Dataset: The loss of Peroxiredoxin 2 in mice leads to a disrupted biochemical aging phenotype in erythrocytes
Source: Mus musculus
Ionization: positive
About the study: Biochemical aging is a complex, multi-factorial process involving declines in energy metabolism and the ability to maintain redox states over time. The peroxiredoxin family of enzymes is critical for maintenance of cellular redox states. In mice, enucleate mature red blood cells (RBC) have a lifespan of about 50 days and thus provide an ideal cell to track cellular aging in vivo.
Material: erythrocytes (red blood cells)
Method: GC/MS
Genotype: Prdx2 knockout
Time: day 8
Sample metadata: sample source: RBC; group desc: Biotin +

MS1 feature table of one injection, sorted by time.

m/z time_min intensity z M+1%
221.3 8.30 1.0e5 - -
206.2 8.30 6.0e4 - -
148.2 8.30 9.0e4 - -
263.3 8.31 9.6e4 1 21
280.7 8.32 6.5e4 - -
209.2 8.32 9.6e4 - -
206.6 8.34 1.7e5 - -
77.1 8.35 1.3e5 - -
76.1 8.35 6.5e4 - -
281.4 8.37 8.1e4 - -
206.3 8.39 7.4e4 - -
281.1 8.39 1.1e5 - -
115.0 8.39 2.0e5 - -
100.0 8.39 6.9e4 - -
143.1 8.39 6.8e4 - -
74.1 8.39 6.3e4 - -
191.2 8.40 7.1e4 - -
86.1 8.42 5.9e4 - -
207.8 8.43 9.6e4 - -
206.0 8.43 6.5e4 - -
69.0 8.44 7.3e4 - -
72.2 8.44 9.1e4 - -
75.3 8.45 1.4e5 - -
206.3 8.47 1.0e5 - -
209.1 8.47 8.2e4 - -
191.3 8.48 6.9e4 - -
260.3 8.49 1.2e5 1 15
281.0 8.49 7.8e4 - -
146.4 8.50 1.1e5 - -
72.3 8.50 9.3e4 - -
206.1 8.52 9.5e4 - -
206.4 8.55 1.1e5 - -
282.1 8.55 6.9e4 - -
74.1 8.55 7.3e4 - -
146.2 8.57 1.1e5 - -
191.1 8.58 8.6e4 - -
281.2 8.60 9.8e4 - -
75.2 8.60 1.1e5 - -
133.1 8.62 7.9e4 - -
72.2 8.63 7.3e4 - -
283.1 8.64 6.5e4 - -
206.4 8.67 7.8e4 - -
69.2 8.68 9.3e4 - -
217.2 8.68 7.7e4 - -
299.2 8.68 6.3e4 - -
283.2 8.69 6.0e4 - -
76.8 8.69 6.5e4 - -
211.1 8.70 1.4e5 - -
193.2 8.70 6.5e4 - -
70.1 8.70 6.5e4 - -
212.1 8.70 1.3e5 - -
209.1 8.71 8.2e4 - -
206.7 8.72 2.0e5 - -
190.9 8.73 7.9e4 - -
96.2 8.75 8.2e4 - -
355.1 8.77 7.5e4 - -
281.2 8.77 1.0e5 - -
74.1 8.77 7.2e4 - -
280.5 8.77 5.9e4 - -
209.2 8.77 7.0e4 - -
348.2 8.80 8.3e4 - -
115.0 8.80 7.9e4 - -
102.0 8.81 9.8e4 - -
69.1 8.81 8.4e4 - -
140.5 8.81 6.1e4 - -
221.0 8.82 9.2e4 1 23
221.3 8.82 6.9e4 - -
283.2 8.83 5.9e4 - -
128.2 8.83 1.6e5 - -
127.8 8.83 1.4e5 - -
74.1 8.83 1.4e5 - -
245.5 8.83 1.3e5 - -
156.1 8.83 1.2e5 - -
56.1 8.83 9.0e4 - -
84.1 8.83 7.8e4 - -
131.2 8.83 6.6e4 - -
132.3 8.83 6.4e4 - -
230.2 8.84 9.7e4 1 27
133.0 8.84 8.3e4 - -
245.0 8.84 7.8e4 - -
100.3 8.84 7.7e4 - -
206.6 8.84 1.2e5 - -
146.4 8.84 1.2e5 - -
59.1 8.84 9.3e4 - -
191.0 8.84 8.4e4 - -
281.1 8.85 1.5e5 - -
72.3 8.85 1.3e5 - -
96.1 8.85 6.3e4 - -
257.3 8.87 6.0e4 - -
100.1 8.87 6.0e4 - -
206.2 8.87 7.8e4 - -
188.3 8.89 7.9e4 - -
146.1 8.90 7.8e4 - -
85.6 8.90 6.8e4 - -
86.2 8.90 1.0e5 - -
221.1 8.92 8.7e4 - -
355.1 8.92 6.8e4 - -
148.1 8.94 8.2e4 - -
74.4 8.94 8.0e4 - -
206.8 8.98 2.1e5 - -
205.9 8.99 9.6e4 - -
76.7 8.99 8.9e4 - -
281.1 9.01 1.1e5 - -
206.4 9.01 9.7e4 - -
74.3 9.02 6.4e4 - -
208.2 9.02 1.1e5 - -
77.0 9.04 1.2e5 - -
96.1 9.08 8.4e4 - -
117.1 9.08 1.1e5 - -
146.3 9.08 6.0e4 - -
453.2 9.09 9.7e4 - -
133.2 9.09 8.3e4 - -
72.2 9.10 1.0e5 - -
299.0 9.10 7.1e4 - -
146.8 9.12 1.5e5 - -
147.5 9.13 1.1e5 - -
77.0 9.13 1.0e5 - -
86.3 9.15 6.8e4 - -
115.9 9.16 6.6e4 - -
206.2 9.18 6.7e4 - -
146.6 9.19 1.1e5 - -
206.5 9.22 9.8e4 - -
341.4 9.22 7.3e4 - -
341.1 9.22 1.4e5 1 38
148.1 9.23 8.7e4 - -
66.1 9.24 6.4e4 - -
281.1 9.24 9.2e4 - -
74.5 9.24 7.0e4 - -
77.1 9.29 1.7e5 - -
78.9 9.30 9.6e4 - -
71.0 9.30 2.1e5 - -
105.1 9.30 2.1e5 - -
56.2 9.30 1.2e5 - -
79.3 9.30 1.1e5 - -
78.2 9.30 1.1e5 - -
117.0 9.30 9.4e4 - -
119.1 9.30 7.0e4 - -
205.8 9.30 6.0e4 - -
133.1 9.31 1.9e5 - -
104.1 9.31 1.8e5 - -
55.1 9.31 1.6e5 - -
65.0 9.31 1.5e5 - -
57.2 9.31 1.4e5 - -
103.3 9.31 1.1e5 - -
69.0 9.31 9.9e4 - -
217.3 9.31 8.9e4 - -
149.1 9.31 6.9e4 - -
85.2 9.31 5.9e4 - -
76.6 9.31 6.7e4 - -
96.2 9.34 6.5e4 - -
206.3 9.35 8.4e4 - -
205.9 9.35 9.6e4 - -
149.0 9.35 7.4e4 - -
145.2 9.36 1.7e5 - -
128.2 9.36 1.3e5 - -
105.1 9.36 1.2e5 - -
291.2 9.36 1.1e5 - -
191.1 9.36 1.1e5 - -
129.1 9.36 1.1e5 - -
133.0 9.36 1.0e5 - -
204.5 9.36 9.4e4 - -
219.3 9.36 8.7e4 - -
148.1 9.36 8.6e4 - -
143.1 9.36 8.1e4 - -
274.6 9.36 7.1e4 - -
290.3 9.36 6.6e4 - -
189.2 9.36 2.1e5 - -
55.1 9.36 1.6e5 - -
165.1 9.36 1.5e5 1 18
177.1 9.36 1.2e5 1 23
131.2 9.36 1.2e5 - -
203.2 9.36 1.2e5 1 23
275.3 9.36 1.1e5 - -
119.0 9.36 1.1e5 - -
115.1 9.36 1.1e5 - -
91.3 9.36 1.0e5 - -
116.1 9.36 8.6e4 - -
274.2 9.36 8.5e4 - -
130.0 9.36 7.3e4 - -
159.1 9.36 6.4e4 - -
126.9 9.36 6.2e4 - -
162.3 9.36 6.0e4 - -
163.1 9.36 5.9e4 - -
205.2 9.36 1.0e5 - -
193.1 9.36 6.3e4 - -
78.1 9.38 6.3e4 - -
209.1 9.39 7.1e4 - -
206.6 9.40 1.2e5 - -
133.1 9.40 6.7e4 - -
208.1 9.42 1.4e5 - -
209.1 9.42 9.9e4 - -
156.1 9.42 9.3e4 1 18
84.1 9.43 2.4e5 - -
156.2 9.43 6.9e4 - -
73.9 9.43 6.1e4 - -
86.2 9.43 9.9e4 - -
102.3 9.43 6.3e4 - -
149.0 9.46 8.6e4 - -
133.1 9.46 7.4e4 - -
55.1 9.47 1.2e5 - -
